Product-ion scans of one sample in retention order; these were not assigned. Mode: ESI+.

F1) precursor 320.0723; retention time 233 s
242.092: 100
244.064: 100

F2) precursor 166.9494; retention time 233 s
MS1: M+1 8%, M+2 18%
67.056: 100
94.066: 50
149.064: 50
150.056: 50

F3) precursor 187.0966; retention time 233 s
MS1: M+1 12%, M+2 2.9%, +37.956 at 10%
57.069: 33
72.078: 33
76.020: 33
81.047: 33
83.058: 67
103.034: 67
112.900: 100
141.107: 33

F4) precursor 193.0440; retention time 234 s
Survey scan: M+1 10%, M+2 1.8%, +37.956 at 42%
42.035: 3
44.047: 3
58.995: 2
59.982: 3
60.048: 2
60.994: 5
63.010: 4
76.024: 2
76.036: 2
78.020: 5
88.020: 5
88.041: 2
89.026: 4
90.015: 100

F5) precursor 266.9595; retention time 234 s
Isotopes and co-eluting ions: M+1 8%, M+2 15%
40.959: 5
85.029: 100
86.031: 14
105.030: 9
106.036: 5
113.031: 5
114.888: 5
131.047: 5
134.057: 5
144.102: 5
208.067: 9

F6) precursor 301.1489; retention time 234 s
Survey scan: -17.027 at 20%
40.961: 20
57.032: 20
70.064: 60
84.054: 100
84.064: 20
98.060: 60
112.903: 20
114.894: 20
124.080: 40
128.978: 20
136.087: 40
141.115: 40
141.122: 20
151.098: 40
152.073: 20
152.096: 40
166.095: 20
169.111: 60
169.120: 20
181.111: 20
256.124: 20

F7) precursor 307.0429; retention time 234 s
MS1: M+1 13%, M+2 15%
40.961: 100
112.892: 100

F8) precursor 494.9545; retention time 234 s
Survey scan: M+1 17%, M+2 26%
266.107: 2
266.961: 100
268.946: 5
494.950: 5

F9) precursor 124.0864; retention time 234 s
42.032: 100
81.058: 50
83.066: 100
124.088: 50

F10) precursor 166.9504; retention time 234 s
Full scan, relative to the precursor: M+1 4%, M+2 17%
84.997: 100

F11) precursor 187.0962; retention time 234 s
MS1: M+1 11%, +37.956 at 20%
81.045: 33
112.894: 100
141.100: 33

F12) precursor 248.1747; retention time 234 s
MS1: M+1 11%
85.027: 100
86.029: 72
87.031: 48
124.081: 10
125.088: 10
144.110: 10

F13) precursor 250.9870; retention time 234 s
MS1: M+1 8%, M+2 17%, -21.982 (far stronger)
59.049: 100

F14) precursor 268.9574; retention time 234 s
40.959: 100
112.891: 25
137.042: 75

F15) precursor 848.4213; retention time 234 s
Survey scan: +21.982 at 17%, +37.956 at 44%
86.092: 3
112.895: 3
494.941: 3
665.358: 5
700.205: 3
789.299: 10
789.362: 10
789.394: 13
845.778: 3
848.425: 100

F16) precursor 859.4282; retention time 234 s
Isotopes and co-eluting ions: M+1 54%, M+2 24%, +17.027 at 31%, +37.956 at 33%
266.979: 5
848.392: 5
848.437: 10
859.417: 100

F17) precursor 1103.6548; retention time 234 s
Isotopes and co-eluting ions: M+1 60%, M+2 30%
1100.104: 100
1100.174: 100

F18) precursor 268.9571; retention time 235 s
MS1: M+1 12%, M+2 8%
40.962: 100
76.023: 33
88.017: 100
116.887: 33
137.041: 67

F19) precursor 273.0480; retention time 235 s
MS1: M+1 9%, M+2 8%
40.960: 100

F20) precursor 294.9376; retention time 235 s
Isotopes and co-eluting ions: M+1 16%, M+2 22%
166.952: 100

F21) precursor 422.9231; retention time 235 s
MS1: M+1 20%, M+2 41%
166.952: 100

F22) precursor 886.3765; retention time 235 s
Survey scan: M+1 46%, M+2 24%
86.092: 1
703.305: 1
703.335: 1
827.305: 7
827.330: 4
827.386: 1
848.375: 1
848.407: 1
848.460: 1
883.576: 1
883.634: 1
883.663: 1
886.377: 100

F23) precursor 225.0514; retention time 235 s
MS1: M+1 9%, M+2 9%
112.897: 100

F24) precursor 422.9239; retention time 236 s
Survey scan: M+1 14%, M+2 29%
166.949: 100

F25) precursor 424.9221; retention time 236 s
40.959: 8
166.950: 92
167.958: 4
168.950: 100

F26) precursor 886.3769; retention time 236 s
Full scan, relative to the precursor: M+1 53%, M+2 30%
166.938: 1
200.905: 1
703.272: 1
703.309: 2
703.328: 1
703.365: 1
827.249: 2
827.281: 8
827.313: 5
850.603: 1
883.567: 1
883.655: 2
886.385: 100

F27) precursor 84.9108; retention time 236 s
42.034: 4
84.914: 100

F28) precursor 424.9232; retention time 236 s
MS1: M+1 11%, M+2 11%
40.961: 10
166.951: 100
168.946: 84

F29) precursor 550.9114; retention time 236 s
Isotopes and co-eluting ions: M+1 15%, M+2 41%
166.951: 100
294.926: 16

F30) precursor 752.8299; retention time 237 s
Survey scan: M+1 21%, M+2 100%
112.883: 4
112.895: 4
166.951: 48
240.876: 8
240.891: 13
294.914: 4
294.931: 26
368.871: 100
422.925: 21
496.837: 17
496.865: 27
496.899: 8
534.913: 4
624.857: 4
677.230: 4
679.218: 4
698.736: 4

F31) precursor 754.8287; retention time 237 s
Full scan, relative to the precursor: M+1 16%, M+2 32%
112.894: 15
114.890: 5
166.947: 45
168.939: 15
168.956: 5
240.874: 10
240.885: 10
242.865: 10
294.934: 31
296.933: 15
368.865: 50
368.889: 19
368.911: 5
370.876: 100
422.893: 5
422.928: 20
424.889: 5
424.918: 10
424.959: 10
496.843: 10
498.837: 29
498.859: 29
498.978: 5
624.818: 5
626.839: 15
626.882: 5

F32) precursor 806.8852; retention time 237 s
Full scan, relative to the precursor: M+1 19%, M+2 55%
166.945: 18
294.934: 46
422.928: 100
550.920: 16
678.892: 4
678.914: 4
678.947: 4

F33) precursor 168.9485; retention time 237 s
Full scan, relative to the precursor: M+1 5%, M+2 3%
40.961: 100

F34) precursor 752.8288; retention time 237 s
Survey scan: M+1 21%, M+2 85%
166.954: 36
176.875: 3
240.865: 3
240.887: 6
292.927: 3
294.939: 27
294.975: 3
296.940: 3
368.874: 100
398.881: 6
422.928: 26
422.957: 6
444.909: 3
496.840: 34
497.066: 3
497.166: 3
562.876: 3
624.847: 6
624.878: 3

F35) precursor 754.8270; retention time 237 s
114.885: 4
166.947: 32
168.939: 4
168.952: 8
240.856: 4
240.883: 4
242.891: 12
294.917: 4
294.936: 20
296.931: 8
296.943: 8
368.863: 22
368.879: 20
369.743: 4
370.868: 100
370.906: 12
422.925: 26
422.943: 8
424.922: 12
424.945: 8
496.831: 12
498.860: 23
498.891: 16
624.850: 8
626.833: 8
626.861: 8

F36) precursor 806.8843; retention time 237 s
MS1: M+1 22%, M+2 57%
166.947: 23
294.907: 7
294.941: 34
422.919: 100
464.875: 3
549.197: 3
550.862: 3
550.905: 33
550.944: 19
678.881: 7
678.936: 3

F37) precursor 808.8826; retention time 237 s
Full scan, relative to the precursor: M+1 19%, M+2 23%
166.949: 23
168.930: 6
168.947: 12
184.065: 6
294.034: 6
294.931: 55
296.943: 35
422.937: 66
423.929: 12
423.943: 6
424.933: 100
454.714: 6
468.846: 6
550.891: 12
550.914: 12
552.885: 12
552.908: 29
552.941: 6
618.771: 6
678.896: 6
680.893: 12

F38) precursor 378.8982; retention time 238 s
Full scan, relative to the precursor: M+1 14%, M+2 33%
40.962: 4
84.905: 4
122.915: 4
160.879: 11
162.881: 4
166.951: 100
168.950: 11
176.877: 4
182.889: 4
204.911: 7
206.903: 4

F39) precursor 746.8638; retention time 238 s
166.951: 53
168.947: 8
234.916: 8
264.921: 65
294.939: 61
316.818: 15
362.893: 30
362.904: 30
368.882: 8
390.728: 8
390.756: 8
392.864: 8
392.897: 100
422.940: 38
422.957: 23
436.846: 8
466.828: 8
466.855: 8
490.860: 8
490.901: 23
520.741: 8
520.892: 15
520.911: 15
520.943: 8
550.901: 8
556.692: 15

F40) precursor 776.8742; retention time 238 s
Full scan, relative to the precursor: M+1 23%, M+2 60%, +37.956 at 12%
166.954: 81
264.928: 30
294.910: 20
294.931: 73
338.854: 30
338.872: 10
368.849: 10
368.879: 20
370.868: 10
392.914: 100
422.856: 10
422.940: 87
520.722: 10
520.898: 20
520.937: 10
550.878: 10
574.763: 10
594.849: 10
648.886: 10
678.750: 10
701.221: 10
701.276: 10

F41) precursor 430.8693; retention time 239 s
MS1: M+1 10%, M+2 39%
136.940: 100
234.916: 7

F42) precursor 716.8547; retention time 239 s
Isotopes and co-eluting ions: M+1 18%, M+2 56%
136.944: 6
166.951: 65
176.875: 3
234.901: 6
234.926: 20
234.935: 3
264.119: 3
264.930: 81
292.871: 3
294.941: 38
308.845: 9
308.867: 9
310.831: 3
316.818: 3
318.875: 3
332.900: 14
334.890: 3
348.783: 6
362.890: 64
390.753: 6
392.914: 100
422.907: 9
422.936: 14
460.878: 6
460.899: 6
490.885: 14
490.910: 9
520.927: 6

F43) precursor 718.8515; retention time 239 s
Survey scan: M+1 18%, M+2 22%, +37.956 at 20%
136.936: 17
166.951: 81
168.952: 44
168.961: 17
176.877: 17
234.913: 17
236.929: 17
264.928: 100
266.917: 42
294.917: 25
294.938: 42
296.916: 25
296.940: 34
296.971: 17
310.838: 17
332.889: 25
334.879: 17
340.859: 17
362.903: 93
362.922: 52
363.908: 17
364.906: 85
392.914: 86
394.919: 73
422.965: 17
424.901: 17
424.930: 34
492.907: 25

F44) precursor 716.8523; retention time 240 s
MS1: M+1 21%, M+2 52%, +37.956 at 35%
112.891: 3
136.940: 3
166.945: 47
176.873: 10
234.920: 26
236.910: 3
264.928: 100
292.862: 3
294.823: 3
294.859: 3
294.876: 3
294.936: 31
308.837: 7
318.872: 3
324.870: 3
332.871: 3
332.887: 7
338.849: 7
338.859: 7
338.880: 7
362.914: 61
392.914: 83
422.919: 14
460.866: 10
460.881: 7
490.829: 7
490.866: 7
490.885: 10

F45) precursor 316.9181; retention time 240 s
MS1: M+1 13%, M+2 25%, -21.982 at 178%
98.982: 8
112.891: 8
136.946: 100
188.922: 8

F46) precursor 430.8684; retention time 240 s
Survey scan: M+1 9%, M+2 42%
136.940: 100
234.918: 6

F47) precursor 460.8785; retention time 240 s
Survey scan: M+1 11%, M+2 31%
136.938: 55
166.949: 100
234.914: 6
264.921: 2

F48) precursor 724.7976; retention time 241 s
136.938: 6
234.914: 33
332.895: 100
430.863: 18
528.857: 6

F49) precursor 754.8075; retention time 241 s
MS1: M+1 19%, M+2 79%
136.938: 9
166.953: 10
178.877: 4
234.916: 34
264.912: 5
264.928: 14
332.895: 82
362.907: 100
430.863: 19
430.910: 4
460.878: 22
528.834: 5
528.854: 9
558.846: 11
558.879: 17

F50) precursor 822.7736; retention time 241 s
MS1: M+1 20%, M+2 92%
136.938: 4
234.916: 20
331.868: 4
332.890: 100
429.525: 2
430.866: 44
528.715: 2
528.854: 63
626.795: 4
626.851: 5

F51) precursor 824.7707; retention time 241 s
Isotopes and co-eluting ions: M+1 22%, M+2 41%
136.938: 9
138.935: 5
166.958: 5
176.875: 5
234.912: 24
236.915: 11
284.800: 2
331.862: 2
332.897: 100
333.901: 7
334.898: 89
362.923: 5
372.825: 14
372.838: 7
430.869: 34
432.869: 37
470.799: 11
470.826: 9
500.811: 5
528.854: 27
530.775: 4
530.827: 60
568.779: 11
626.816: 5
628.812: 5
628.865: 5
666.740: 5
677.231: 5

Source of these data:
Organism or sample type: Homo sapiens
Instrument: ABI Sciex 6600 TripleTOF
Study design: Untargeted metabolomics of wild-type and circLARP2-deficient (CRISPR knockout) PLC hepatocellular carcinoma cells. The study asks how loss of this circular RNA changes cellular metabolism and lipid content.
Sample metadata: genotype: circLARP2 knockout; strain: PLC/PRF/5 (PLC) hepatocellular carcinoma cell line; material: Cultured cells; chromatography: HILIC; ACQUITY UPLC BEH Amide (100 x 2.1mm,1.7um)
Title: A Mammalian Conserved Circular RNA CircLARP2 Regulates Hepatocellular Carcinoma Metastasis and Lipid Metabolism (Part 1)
